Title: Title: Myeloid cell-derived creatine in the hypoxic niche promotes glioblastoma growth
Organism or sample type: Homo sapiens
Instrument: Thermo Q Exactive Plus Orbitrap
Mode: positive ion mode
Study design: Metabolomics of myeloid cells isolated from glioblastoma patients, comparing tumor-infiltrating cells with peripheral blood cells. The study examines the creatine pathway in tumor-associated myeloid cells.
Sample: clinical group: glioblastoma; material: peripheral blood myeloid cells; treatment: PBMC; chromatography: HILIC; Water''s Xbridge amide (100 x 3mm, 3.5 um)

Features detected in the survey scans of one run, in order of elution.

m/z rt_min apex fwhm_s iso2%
224.186 3.07 3.5e5 11 -
876.587 3.07 2.6e5 8 -
200.023 3.07 2.5e5 19 -
214.253 3.07 2.1e5 8 -
804.530 3.07 2.1e5 8 -
884.586 3.07 1.9e5 6 -
351.239 3.10 4.1e5 6 -
392.265 3.10 3.8e5 6 -
67.042 3.10 3.6e5 289 -
228.196 3.10 2.2e5 9 -
811.569 3.10 1.5e5 9 -
128.071 3.10 1.4e5 26 -
223.058 3.10 8.8e4 9 -
70.065 3.14 1.4e5 17 -
218.154 3.17 2.0e5 7 -
140.002 3.17 1.1e5 19 -
183.062 3.17 8.4e4 5 -
83.058 3.17 8.2e4 5 -
273.121 3.17 3.6e4 9 -
403.175 3.20 1.0e5 11 -
158.096 3.20 4.8e4 9 -
361.233 3.20 3.8e4 7 -
208.075 3.20 3.0e4 13 -
158.081 3.20 2.8e4 19 -
200.164 3.20 2.7e4 11 -
261.131 3.20 2.7e4 19 -
441.131 3.23 7.3e4 13 -
533.406 3.23 4.7e4 19 -
130.159 3.23 3.2e4 20 -
224.088 3.23 3.0e4 11 -
225.189 3.23 2.5e4 19 -
320.717 3.23 2.3e4 15 -
244.191 3.26 1.2e5 11 -
129.102 3.26 3.5e4 19 -
184.046 3.26 2.4e4 13 -
242.053 3.26 2.3e4 15 -
422.320 3.26 2.1e4 11 -
137.948 3.26 1.9e4 17 -
226.048 3.26 1.3e4 11 -
190.912 3.29 6.2e4 8 -
